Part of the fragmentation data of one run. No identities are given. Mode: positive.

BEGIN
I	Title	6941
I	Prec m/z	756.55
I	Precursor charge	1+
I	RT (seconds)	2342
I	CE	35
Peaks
• 418.27 = 17
• 422.27 = 5
• 428.94 = 17
• 441.43 = 6
• 442.67 = 24
• 478.50 = 50
• 496.28 = 29
• 500.30 = 100
• 518.24 = 24
• 553.39 = 13
• 566.25 = 23
• 571.65 = 23
• 573.54 = 11
• 599.23 = 19
END

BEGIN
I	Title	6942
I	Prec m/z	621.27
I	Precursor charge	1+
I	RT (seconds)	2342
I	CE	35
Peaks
• 529.21 = 3
• 533.29 = 4
• 561.23 = 100
• 562.16 = 6
• 589.23 = 9
• 593.28 = 28
END

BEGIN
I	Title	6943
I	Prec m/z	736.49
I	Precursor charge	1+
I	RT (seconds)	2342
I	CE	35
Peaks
• 595.33 = 100
END

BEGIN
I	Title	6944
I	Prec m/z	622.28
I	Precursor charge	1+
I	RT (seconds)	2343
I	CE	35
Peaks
• 530.27 = 2
• 534.30 = 4
• 561.44 = 14
• 562.24 = 100
• 563.26 = 3
• 590.13 = 12
• 593.40 = 3
• 594.31 = 31
END

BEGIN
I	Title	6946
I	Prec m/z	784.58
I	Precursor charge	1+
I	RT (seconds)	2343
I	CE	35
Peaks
• 387.59 = 27
• 475.79 = 43
• 500.48 = 7
• 502.55 = 93
• 504.32 = 79
• 520.22 = 67
• 522.48 = 67
• 553.88 = 95
• 599.62 = 100
• 601.52 = 24
• 609.42 = 26
END

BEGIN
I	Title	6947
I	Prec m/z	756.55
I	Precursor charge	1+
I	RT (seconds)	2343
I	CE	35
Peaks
• 313.14 = 15
• 422.55 = 5
• 478.30 = 63
• 496.27 = 100
• 500.46 = 49
• 518.34 = 22
• 573.65 = 10
• 590.98 = 10
• 594.54 = 13
• 601.57 = 10
• 721.65 = 39
END

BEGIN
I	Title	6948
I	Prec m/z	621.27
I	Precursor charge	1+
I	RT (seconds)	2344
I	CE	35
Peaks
• 487.30 = 2
• 529.20 = 2
• 533.28 = 5
• 561.24 = 100
• 562.26 = 7
• 589.20 = 10
• 593.29 = 28
• 594.30 = 3
END

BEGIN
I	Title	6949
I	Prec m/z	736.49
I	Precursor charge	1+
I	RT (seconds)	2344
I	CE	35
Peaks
• 595.35 = 100
END

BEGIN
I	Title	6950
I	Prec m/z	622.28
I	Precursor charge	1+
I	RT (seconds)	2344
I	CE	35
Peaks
• 530.16 = 3
• 534.34 = 5
• 561.24 = 17
• 562.24 = 100
• 563.38 = 3
• 590.23 = 11
• 593.50 = 5
• 594.29 = 27
END

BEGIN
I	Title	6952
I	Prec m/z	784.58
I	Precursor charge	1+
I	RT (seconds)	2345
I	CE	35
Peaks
• 349.21 = 22
• 502.49 = 53
• 504.34 = 76
• 520.55 = 13
• 522.34 = 100
• 569.61 = 33
• 599.47 = 85
• 643.46 = 31
• 679.30 = 32
END

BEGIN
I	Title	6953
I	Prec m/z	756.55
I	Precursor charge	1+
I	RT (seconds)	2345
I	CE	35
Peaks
• 444.49 = 10
• 477.03 = 4
• 478.34 = 31
• 494.60 = 3
• 496.26 = 100
• 500.42 = 35
• 518.46 = 5
• 573.67 = 34
END

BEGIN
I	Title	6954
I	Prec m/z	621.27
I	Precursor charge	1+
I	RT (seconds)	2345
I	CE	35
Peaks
• 487.27 = 2
• 533.27 = 5
• 561.24 = 100
• 562.34 = 6
• 589.14 = 9
• 593.30 = 30
END

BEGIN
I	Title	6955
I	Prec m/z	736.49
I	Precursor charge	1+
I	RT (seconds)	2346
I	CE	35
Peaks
• 595.44 = 100
END

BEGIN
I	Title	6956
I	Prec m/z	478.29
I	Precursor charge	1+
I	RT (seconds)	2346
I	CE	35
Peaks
• 337.28 = 100
• 460.06 = 3
END

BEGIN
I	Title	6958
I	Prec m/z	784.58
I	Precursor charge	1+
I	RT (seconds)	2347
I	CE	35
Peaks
• 289.21 = 3
• 317.25 = 9
• 376.01 = 3
• 387.58 = 17
• 448.10 = 15
• 501.20 = 27
• 502.24 = 90
• 504.26 = 95
• 520.44 = 96
• 522.33 = 62
• 553.42 = 100
• 601.48 = 25
• 614.39 = 4
• 643.17 = 7
• 664.45 = 7
END

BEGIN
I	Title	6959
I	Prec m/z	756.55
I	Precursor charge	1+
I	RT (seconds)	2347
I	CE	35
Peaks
• 375.03 = 5
• 422.06 = 10
• 441.35 = 14
• 442.12 = 9
• 478.35 = 8
• 496.24 = 57
• 500.33 = 100
• 500.96 = 3
• 504.10 = 14
• 573.27 = 14
• 573.97 = 8
• 575.57 = 5
• 600.26 = 9
• 739.14 = 14
END

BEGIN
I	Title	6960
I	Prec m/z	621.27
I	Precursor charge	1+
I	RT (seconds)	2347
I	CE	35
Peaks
• 533.24 = 5
• 561.22 = 100
• 562.20 = 6
• 589.19 = 11
• 593.26 = 28
END

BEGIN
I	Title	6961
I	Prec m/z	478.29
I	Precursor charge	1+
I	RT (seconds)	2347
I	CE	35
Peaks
• 337.28 = 100
• 460.14 = 3
END

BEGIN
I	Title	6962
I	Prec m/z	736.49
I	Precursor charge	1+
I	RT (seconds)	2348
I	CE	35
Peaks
• 595.34 = 100
END

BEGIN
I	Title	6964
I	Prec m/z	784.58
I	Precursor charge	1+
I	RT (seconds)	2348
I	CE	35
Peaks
• 472.14 = 21
• 500.48 = 7
• 502.40 = 44
• 504.22 = 100
• 520.23 = 29
• 522.42 = 75
• 554.67 = 32
• 599.52 = 5
• 601.19 = 31
• 645.40 = 74
END

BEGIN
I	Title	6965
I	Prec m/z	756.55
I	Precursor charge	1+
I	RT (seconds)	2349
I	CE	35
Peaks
• 419.32 = 16
• 478.27 = 23
• 496.36 = 100
• 500.44 = 30
• 573.37 = 30
• 615.53 = 21
• 710.35 = 4
END

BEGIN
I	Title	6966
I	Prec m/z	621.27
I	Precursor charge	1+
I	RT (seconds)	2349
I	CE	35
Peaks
• 487.25 = 2
• 533.29 = 6
• 561.24 = 100
• 562.23 = 6
• 589.21 = 9
• 593.29 = 27
• 594.29 = 2
END

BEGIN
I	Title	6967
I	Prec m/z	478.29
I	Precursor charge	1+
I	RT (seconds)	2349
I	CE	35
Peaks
• 337.23 = 100
• 460.13 = 3
END

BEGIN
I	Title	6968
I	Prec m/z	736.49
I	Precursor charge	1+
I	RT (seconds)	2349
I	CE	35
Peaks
• 595.37 = 100
END

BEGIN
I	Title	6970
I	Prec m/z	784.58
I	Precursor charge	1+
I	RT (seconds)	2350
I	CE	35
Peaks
• 319.39 = 11
• 363.89 = 12
• 453.28 = 28
• 500.21 = 13
• 502.38 = 64
• 504.40 = 100
• 520.32 = 45
• 522.24 = 87
• 601.34 = 71
• 609.46 = 10
• 644.91 = 6
END

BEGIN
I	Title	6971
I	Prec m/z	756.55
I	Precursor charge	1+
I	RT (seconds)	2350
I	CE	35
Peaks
• 314.99 = 11
• 478.46 = 29
• 496.33 = 81
• 500.72 = 13
• 573.65 = 52
• 594.42 = 27
• 598.42 = 28
• 599.61 = 15
• 607.07 = 100
• 638.29 = 16
• 653.02 = 66
END

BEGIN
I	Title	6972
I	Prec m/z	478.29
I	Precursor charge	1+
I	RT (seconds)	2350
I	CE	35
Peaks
• 337.28 = 100
• 460.21 = 3
END

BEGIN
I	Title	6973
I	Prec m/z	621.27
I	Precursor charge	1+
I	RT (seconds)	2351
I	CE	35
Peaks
• 487.30 = 3
• 529.22 = 2
• 533.25 = 5
• 561.21 = 100
• 562.20 = 7
• 589.18 = 9
• 593.27 = 29
• 594.38 = 3
END

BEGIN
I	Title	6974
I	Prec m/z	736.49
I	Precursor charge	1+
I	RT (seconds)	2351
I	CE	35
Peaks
• 595.35 = 100
END

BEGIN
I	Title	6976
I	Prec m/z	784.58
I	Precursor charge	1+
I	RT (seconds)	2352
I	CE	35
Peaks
• 267.38 = 6
• 387.21 = 6
• 444.99 = 10
• 453.28 = 54
• 454.17 = 10
• 500.11 = 8
• 502.40 = 97
• 504.32 = 100
• 519.88 = 10
• 520.52 = 34
• 522.47 = 47
• 551.59 = 3
• 553.12 = 5
• 599.44 = 26
• 602.66 = 6
• 739.84 = 20
END

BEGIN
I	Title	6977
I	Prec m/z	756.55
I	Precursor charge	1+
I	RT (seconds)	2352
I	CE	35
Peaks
• 478.19 = 100
• 496.30 = 80
• 500.24 = 61
• 518.36 = 12
• 573.16 = 4
• 599.53 = 3
• 615.15 = 11
• 695.54 = 5
END

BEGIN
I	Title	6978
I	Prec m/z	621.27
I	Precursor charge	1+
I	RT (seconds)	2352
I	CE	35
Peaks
• 487.31 = 3
• 529.30 = 2
• 533.28 = 5
• 561.22 = 100
• 562.26 = 7
• 589.18 = 10
• 593.25 = 28
• 594.33 = 2
END

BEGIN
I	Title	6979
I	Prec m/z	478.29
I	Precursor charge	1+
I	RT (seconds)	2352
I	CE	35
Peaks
• 337.26 = 100
• 460.21 = 3
END

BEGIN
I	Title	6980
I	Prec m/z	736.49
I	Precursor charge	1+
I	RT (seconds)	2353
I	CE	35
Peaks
• 595.36 = 100
END

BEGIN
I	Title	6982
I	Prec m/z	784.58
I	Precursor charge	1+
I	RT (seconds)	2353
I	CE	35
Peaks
• 353.82 = 5
• 387.13 = 9
• 500.67 = 41
• 502.38 = 100
• 504.42 = 38
• 506.31 = 15
• 507.38 = 37
• 520.30 = 26
• 522.15 = 22
• 599.46 = 22
• 601.60 = 10
• 604.02 = 7
• 643.45 = 8
• 656.01 = 18
• 736.35 = 5
END

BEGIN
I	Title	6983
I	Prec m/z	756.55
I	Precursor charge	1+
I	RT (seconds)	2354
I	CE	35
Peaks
• 441.54 = 4
• 476.25 = 4
• 478.28 = 100
• 496.38 = 60
• 500.50 = 54
• 573.62 = 4
• 599.21 = 4
• 659.14 = 14
• 738.05 = 10
END

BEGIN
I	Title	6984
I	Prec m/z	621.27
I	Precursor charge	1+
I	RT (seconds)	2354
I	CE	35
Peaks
• 529.25 = 3
• 533.24 = 4
• 561.25 = 100
• 562.36 = 5
• 589.25 = 10
• 593.24 = 29
END

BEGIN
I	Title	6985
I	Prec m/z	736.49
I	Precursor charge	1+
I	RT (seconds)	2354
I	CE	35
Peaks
• 595.35 = 100
END

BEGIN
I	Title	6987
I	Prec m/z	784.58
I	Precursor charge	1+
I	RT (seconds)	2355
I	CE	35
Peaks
• 445.13 = 27
• 453.74 = 56
• 481.17 = 22
• 501.15 = 9
• 502.28 = 100
• 504.34 = 90
• 520.41 = 23
• 522.39 = 12
• 600.61 = 8
• 601.71 = 28
• 615.29 = 10
• 625.72 = 11
• 643.98 = 18
• 738.44 = 10
END

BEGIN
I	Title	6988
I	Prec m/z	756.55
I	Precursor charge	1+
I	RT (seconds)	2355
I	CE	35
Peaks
• 299.41 = 21
• 441.09 = 9
• 444.47 = 21
• 478.21 = 100
• 496.24 = 84
• 500.39 = 50
• 502.54 = 39
• 518.37 = 6
• 573.57 = 10
• 613.92 = 19
• 615.78 = 25
• 710.15 = 12
• 731.24 = 19
END

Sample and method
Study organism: Spinacia oleracea
MS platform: LTQ-FT (Thermo Fisher Scientific)
Run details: organism: Spinacia oleracea; cultivar: Wasesaradaakari; tissue: leaf
Data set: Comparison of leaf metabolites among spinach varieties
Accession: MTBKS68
